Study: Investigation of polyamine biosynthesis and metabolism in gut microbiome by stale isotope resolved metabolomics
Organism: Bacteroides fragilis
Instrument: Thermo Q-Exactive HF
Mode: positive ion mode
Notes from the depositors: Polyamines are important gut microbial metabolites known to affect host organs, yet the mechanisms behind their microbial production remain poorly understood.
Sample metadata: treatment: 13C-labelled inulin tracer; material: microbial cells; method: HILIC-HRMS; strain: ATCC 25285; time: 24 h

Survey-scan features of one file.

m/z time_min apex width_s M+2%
332.2176 2.13 1.2e6 9 -
414.2343 2.13 1.2e6 9 -
348.1763 2.13 1.2e6 10 -
345.2130 2.13 1.2e6 9 -
279.1340 2.13 1.2e6 14 -
472.2403 2.13 1.1e6 9 -
375.1875 2.13 1.1e6 11 -
329.1816 2.13 1.1e6 11 -
332.1814 2.13 1.1e6 9 -
302.1707 2.13 1.1e6 10 -
269.1606 2.13 1.1e6 8 -
485.2352 2.13 1.1e6 10 -
253.1293 2.13 1.1e6 19 -
334.1606 2.13 1.1e6 11 -
317.1815 2.13 1.0e6 9 -
455.2111 2.13 9.9e5 9 -
277.1179 2.13 9.7e5 8 -
421.2076 2.13 9.7e5 9 -
444.2447 2.13 9.7e5 10 -
475.2221 2.13 9.4e5 9 -
190.1073 2.13 9.3e5 12 -
274.1759 2.13 9.2e5 9 -
326.1820 2.13 9.0e5 9 -
357.1765 2.13 8.7e5 9 -
205.1182 2.13 8.7e5 13 -
316.1873 2.13 8.6e5 9 -
539.3185 2.13 8.5e5 8 -
332.6578 2.13 8.0e5 11 -
359.1920 2.13 7.9e5 10 -
302.1961 2.13 7.6e5 9 -
372.1877 2.13 7.6e5 9 -
247.1114 2.13 7.4e5 11 -
290.1345 2.13 7.4e5 13 -
347.1919 2.13 7.2e5 11 -
304.1328 2.13 7.2e5 8 -
276.1553 2.13 7.1e5 9 -
378.2018 2.13 7.1e5 8 -
361.1715 2.13 7.0e5 10 -
414.1979 2.13 6.8e5 12 -
282.1340 2.13 6.4e5 12 -
373.1711 2.13 6.3e5 12 -
397.2074 2.13 6.1e5 9 -
223.1076 2.13 6.1e5 11 -
389.2024 2.13 6.0e5 9 -
360.2124 2.13 6.0e5 9 -
488.2335 2.13 6.0e5 9 -
304.1864 2.13 5.9e5 9 -
346.1974 2.13 5.8e5 10 -
284.1346 2.13 5.7e5 17 -
270.1446 2.13 5.6e5 13 -
361.2073 2.13 5.5e5 10 -
318.2020 2.13 5.3e5 8 -
393.2232 2.13 5.3e5 7 -
525.2667 2.13 5.3e5 8 -
471.2564 2.13 5.1e5 9 -
295.1287 2.13 5.1e5 12 -
508.2521 2.13 5.0e5 6 -
373.2079 2.13 4.9e5 9 -
245.1494 2.13 4.9e5 13 -
387.2234 2.13 4.9e5 10 -
255.1451 2.13 4.8e5 11 -
204.1230 2.13 4.8e5 20 -
383.2037 2.13 4.8e5 8 -
358.1607 2.13 4.7e5 10 -
501.2669 2.13 4.7e5 9 -
576.3031 2.13 4.7e5 10 -
428.2494 2.13 4.7e5 10 -
381.1867 2.13 4.6e5 9 -
430.2293 2.13 4.6e5 9 -
604.2974 2.13 4.5e5 10 -
527.2828 2.13 4.5e5 9 -
497.2709 2.13 4.4e5 9 -
417.2327 2.13 4.4e5 9 -
380.1929 2.13 4.4e5 6 -
259.1287 2.13 4.4e5 9 -
554.2940 2.13 4.4e5 11 -
419.2132 2.13 4.4e5 9 -
315.1658 2.13 4.3e5 11 -
360.1893 2.13 4.2e5 6 -
314.1706 2.13 4.2e5 13 -
331.1969 2.13 4.1e5 9 -
369.1879 2.13 4.1e5 7 -
306.1662 2.13 4.0e5 8 -
440.2507 2.13 4.0e5 8 -
526.2621 2.13 4.0e5 8 -
239.1138 2.13 4.0e5 11 -
340.1976 2.13 4.0e5 8 -
326.2069 2.13 3.9e5 8 -
395.2030 2.13 3.9e5 8 -
587.2641 2.13 3.9e5 9 -
355.1608 2.13 3.9e5 11 -
674.3507 2.13 3.9e5 11 -
331.1602 2.13 3.7e5 12 -
208.0638 2.13 3.7e5 20 -
347.1556 2.13 3.4e5 12 -
700.3506 2.13 3.3e5 8 -
447.2450 2.13 3.3e5 8 -
446.2596 2.13 3.2e5 11 -
394.1969 2.13 3.2e5 10 -
356.1926 2.13 3.2e5 9 -
312.1663 2.13 3.2e5 9 -
300.1912 2.13 3.1e5 4 -
267.1337 2.13 3.1e5 9 -
330.2021 2.13 3.1e5 10 -
371.1921 2.13 3.0e5 9 -
183.1128 2.13 3.0e5 19 -
372.1760 2.13 3.0e5 12 -
453.2457 2.13 2.9e5 6 -
417.1976 2.13 2.9e5 10 -
474.2548 2.13 2.9e5 7 -
550.2508 2.13 2.9e5 9 -
403.2183 2.13 2.8e5 11 -
174.1124 2.13 2.8e5 20 -
433.2280 2.13 2.8e5 7 -
364.1868 2.13 2.8e5 12 -
441.2343 2.13 2.8e5 9 -
325.1477 2.13 2.8e5 9 -
374.2284 2.13 2.7e5 8 -
350.1713 2.13 2.7e5 8 -
446.2428 2.13 2.6e5 15 -
499.2524 2.13 2.6e5 11 -
302.1344 2.13 2.6e5 12 -
522.2561 2.13 2.6e5 9 -
569.2931 2.13 2.5e5 9 -
582.3243 2.13 2.5e5 8 -
269.1242 2.13 2.5e5 24 -
683.3717 2.13 2.5e5 8 -
524.2456 2.13 2.5e5 9 -
730.3584 2.13 2.5e5 8 -
320.1449 2.13 2.5e5 11 -
391.2070 2.13 2.5e5 6 -
488.2711 2.13 2.4e5 8 -
458.2602 2.13 2.3e5 9 -
286.1395 2.14 1.7e6 17 -
328.1390 2.14 9.7e5 11 -
261.0903 2.14 7.0e5 11 -
303.1661 2.14 7.0e5 9 -
343.1610 2.14 6.9e5 12 -
351.1754 2.14 6.5e5 9 -
375.2232 2.14 6.2e5 11 -
274.1396 2.14 6.2e5 13 -
504.2625 2.14 5.6e5 13 -
365.1917 2.14 5.2e5 9 -
263.1732 2.14 4.9e5 11 -
281.1607 2.14 4.5e5 8 -
281.1131 2.14 4.5e5 11 -
563.2616 2.14 4.0e5 11 -
571.2525 2.14 3.8e5 8 -
525.3390 2.14 3.7e5 11 -
362.1919 2.14 3.5e5 10 -
560.2917 2.14 3.2e5 8 -
398.2024 2.14 3.2e5 14 -
288.1551 2.14 3.2e5 12 -
276.1442 2.14 3.1e5 10 -
458.2239 2.14 3.0e5 8 -
556.3087 2.14 3.0e5 10 -
442.2657 2.14 2.9e5 9 -
402.2343 2.14 2.8e5 11 -
545.2935 2.14 2.4e5 7 -
412.2187 2.14 2.4e5 11 -
472.2041 2.14 2.4e5 10 -
319.1609 2.14 2.3e5 10 -
374.6884 2.15 5.5e5 10 -
213.0869 2.15 5.5e5 15 -
337.6788 2.15 4.7e5 12 -
544.7720 2.15 4.2e5 16 -
405.1978 2.15 4.0e5 11 -
440.2133 2.15 3.2e5 11 -
612.2989 2.15 3.1e5 11 -
391.1821 2.15 2.8e5 11 -
237.1234 2.15 2.7e5 20 -
326.1708 2.15 2.5e5 16 -
280.1291 2.15 2.4e5 5 -
175.1077 2.16 2.7e6 15 -
227.1025 2.16 2.5e6 14 -
232.1291 2.16 1.1e6 12 -
300.1552 2.16 8.2e5 9 -
320.1814 2.16 5.0e5 10 -
316.1502 2.16 4.5e5 10 -
215.1026 2.16 4.3e5 28 -
253.1183 2.16 4.1e5 11 -
247.1478 2.16 3.9e5 9 -
432.2100 2.16 3.6e5 13 -
238.1072 2.16 3.5e5 11 -
387.1871 2.16 3.5e5 12 -
575.2818 2.16 3.4e5 12 -
321.1720 2.16 3.0e5 14 -
317.1340 2.16 2.9e5 9 -
376.1716 2.16 2.7e5 10 -
295.1576 2.16 2.6e5 11 -
293.1129 2.17 3.8e5 13 -
234.1336 2.17 3.2e5 17 -
333.1758 2.17 2.9e5 12 -
232.1181 2.17 2.5e5 17 -
289.1504 2.17 2.4e5 13 -
359.2646 2.17 2.3e5 10 -
312.1107 2.17 2.3e5 15 -
280.1387 2.20 9.5e5 19 -
338.1807 2.20 2.8e5 11 -
223.6251 2.20 2.7e5 18 -
201.0869 2.21 2.6e6 19 -
220.1178 2.21 4.8e5 20 -
233.1131 2.22 1.1e6 17 -
260.1239 2.22 6.7e5 20 -
287.1430 2.22 2.5e5 12 -
276.1188 2.23 4.8e5 20 -
243.0975 2.23 4.5e5 18 -
218.1135 2.23 4.4e5 19 -
358.2585 2.23 2.7e5 10 -
216.0866 2.23 2.4e5 11 -
176.0375 2.24 9.0e5 17 -
227.1132 2.24 5.4e5 21 -
371.2285 2.24 2.7e5 15 -
415.2110 2.25 2.1e6 23 -
231.0975 2.25 1.2e6 17 -
225.0981 2.25 4.2e5 20 -
260.1877 2.25 3.3e5 19 -
357.2994 2.25 2.4e5 30 -
318.2175 2.26 2.8e5 11 -
177.0949 2.28 5.8e5 20 -
135.0804 2.28 4.2e5 13 -
209.0920 2.28 3.6e5 15 -
277.6559 2.28 3.3e5 13 -
200.1644 2.28 2.3e5 9 -
228.1957 2.29 2.7e6 38 -
168.0767 2.29 1.5e6 14 -
205.0861 2.29 8.7e5 18 -
177.0869 2.29 8.3e5 17 -
187.0713 2.29 7.9e5 15 -
191.1025 2.29 6.8e5 14 -
159.0764 2.29 6.1e5 16 -
153.0910 2.29 5.3e5 19 -
186.0873 2.29 5.0e5 13 -
304.8745 2.29 5.0e5 7 -
142.1226 2.29 3.4e5 28 -
107.0858 2.29 2.7e5 14 -
358.3395 2.29 2.7e5 25 -
255.1085 2.29 2.6e5 19 -
319.3356 2.29 2.3e5 13 -
161.0920 2.30 2.1e6 17 -
162.0760 2.30 2.0e6 14 -
147.0763 2.30 1.5e6 19 -
188.1280 2.30 1.5e6 23 -
170.1175 2.30 1.4e6 21 -
124.0394 2.30 9.6e5 8 -
148.0603 2.30 5.9e5 20 -
192.0865 2.30 5.5e5 18 -
132.0655 2.30 5.4e5 17 -
262.1184 2.30 5.2e5 16 -
389.2532 2.30 4.4e5 32 -
231.1171 2.30 4.3e5 19 -
473.2641 2.30 4.2e5 21 -
146.0811 2.30 4.1e5 23 -
204.0978 2.30 3.9e5 20 -
261.1911 2.30 3.5e5 17 -
120.0657 2.30 3.4e5 20 -
341.3048 2.30 3.4e5 19 -
242.1497 2.30 3.1e5 14 -
221.1130 2.30 2.9e5 18 -
250.1284 2.30 2.6e5 29 -
229.0402 2.30 2.5e5 11 -
388.3164 2.30 2.5e5 31 -
251.1500 2.31 2.8e6 13 -
230.0481 2.31 2.8e6 12 -
331.2839 2.31 2.8e6 18 -
245.1279 2.31 2.7e6 16 -
359.3152 2.31 2.6e6 18 -
211.1440 2.31 2.5e6 11 -
259.0923 2.31 2.2e6 11 -
299.3054 2.31 1.9e6 32 -
197.1284 2.31 1.8e6 12 -
219.0974 2.31 1.8e6 22 -
171.1127 2.31 1.6e6 27 -
189.0869 2.31 1.6e6 22 -
144.0655 2.31 1.5e6 16 -
213.0983 2.31 1.4e6 32 -
217.0818 2.31 1.3e6 18 -
243.1828 2.31 1.2e6 24 -
226.1800 2.31 1.2e6 35 -
203.1025 2.31 1.1e6 20 -
175.0713 2.31 1.1e6 21 -
134.0270 2.31 9.8e5 12 -
84.0449 2.31 9.7e5 13 -
278.1854 2.31 9.6e5 49 -
440.4094 2.31 7.7e5 25 -
227.1389 2.31 7.7e5 14 -
267.1085 2.31 7.7e5 22 -
347.2901 2.31 6.7e5 19 -
248.1240 2.31 6.0e5 20 -
313.2734 2.31 5.6e5 12 -
381.2972 2.31 5.3e5 18 -
128.0707 2.31 5.2e5 16 -
192.1594 2.31 4.9e5 10 -
198.0872 2.31 4.7e5 16 -
206.1022 2.31 4.5e5 21 -
229.0641 2.31 4.4e5 15 -
109.1014 2.31 4.2e5 17 -
171.0763 2.31 4.2e5 18 -
207.0974 2.31 4.0e5 13 -
124.0870 2.31 3.8e5 14 -
190.0709 2.31 3.7e5 22 -
226.1184 2.31 3.6e5 18 -
102.0553 2.31 3.4e5 10 -
125.0962 2.31 3.4e5 16 -
292.4427 2.31 3.2e5 21 -
209.1535 2.31 3.1e5 22 -
244.0931 2.31 3.0e5 16 -
223.0963 2.31 2.8e5 22 -
158.0448 2.31 2.7e5 19 -
234.1083 2.31 2.7e5 17 -
155.1065 2.31 2.6e5 21 -
184.0604 2.31 2.5e5 15 -
654.3322 2.31 2.4e5 8 -
204.0866 2.31 2.3e5 26 -
680.4794 2.32 1.7e6 34 -
261.1232 2.32 1.4e6 18 -
411.3214 2.32 1.0e6 11 -
229.1006 2.32 9.1e5 12 -
211.1076 2.32 8.6e5 13 -
195.1127 2.32 8.5e5 33 -
228.1342 2.32 6.6e5 12 -
194.0481 2.32 5.9e5 18 -
467.3840 2.32 5.4e5 13 -
330.2635 2.32 5.1e5 21 -
563.5505 2.32 4.5e5 13 -
532.4389 2.32 4.5e5 36 -
468.4406 2.32 4.3e5 33 -
610.1835 2.32 4.3e5 21 -
274.0918 2.32 4.2e5 11 -
353.2658 2.32 4.2e5 16 -
224.0585 2.32 3.6e5 11 -
347.2267 2.32 3.1e5 16 -
249.1078 2.32 2.9e5 12 -
357.3359 2.33 8.6e5 19 -
758.2208 2.33 7.0e5 31 -
297.2898 2.33 4.0e5 11 -
385.3059 2.33 3.7e5 8 -
664.4564 2.33 2.7e5 20 -
141.0658 2.34 4.0e5 15 -
389.5878 2.34 3.5e5 33 -
282.2971 2.34 2.4e5 17 -
413.3372 2.35 3.8e5 12 -
172.0603 2.35 3.4e5 17 -
342.2635 2.35 3.4e5 21 -
160.0967 2.35 3.3e5 21 -
174.0761 2.35 2.8e5 19 -
216.0978 2.35 2.5e5 17 -
282.1188 2.36 3.9e5 21 -
276.1341 2.36 2.6e5 13 -
663.4529 2.37 5.9e5 18 -
200.1110 2.37 4.1e5 13 -
201.1233 2.37 4.1e5 24 -
228.0978 2.37 2.9e5 14 -
168.1130 2.37 2.7e5 17 -
285.2979 2.38 1.5e6 39 -
156.1382 2.38 3.1e5 18 -
262.1271 2.38 2.9e5 16 -
294.8608 2.38 2.7e5 28 -
611.1840 2.38 2.4e5 22 -
139.0865 2.39 2.5e5 24 -
112.0759 2.39 2.4e5 4 -
460.2688 2.40 1.6e6 33 -
362.3260 2.40 4.2e5 50 -
237.1344 2.41 1.8e6 13 -
684.2022 2.41 7.0e5 27 48
184.0716 2.41 5.8e5 19 -
536.1649 2.41 2.9e5 24 -
285.1345 2.41 2.4e5 10 -
148.0967 2.42 9.4e5 16 -
114.0916 2.42 6.4e5 24 -
214.1265 2.42 6.2e5 19 -
243.6844 2.42 3.5e5 25 -
300.7001 2.42 3.3e5 39 -
214.1186 2.42 2.6e5 18 -
252.1656 2.43 3.9e5 13 -
427.5984 2.44 3.5e5 5 -
374.3625 2.45 2.2e6 50 -
325.3210 2.45 8.0e5 32 -
329.3523 2.45 6.5e5 27 -
391.7451 2.45 6.1e5 12 -
363.4879 2.45 2.6e5 6 -
286.2738 2.45 2.5e5 31 -
521.6567 2.45 2.4e5 17 -
245.1131 2.46 1.7e6 26 -
194.0845 2.46 1.5e6 33 -
402.3938 2.46 1.3e6 45 -
431.3839 2.46 5.9e5 29 -
252.1088 2.46 5.1e5 10 -
100.0397 2.46 4.8e5 19 -
760.2196 2.46 3.9e5 20 -
298.0965 2.46 3.4e5 15 -
290.7912 2.46 2.9e5 13 -
185.0920 2.47 1.3e6 12 -
166.0532 2.47 1.3e6 17 -
461.2724 2.47 5.2e5 25 -
320.6998 2.47 4.1e5 17 -
418.3886 2.47 3.8e5 41 -
79.0218 2.47 3.6e5 15 -
495.3421 2.47 3.0e5 7 -
313.3969 2.47 3.0e5 6 -
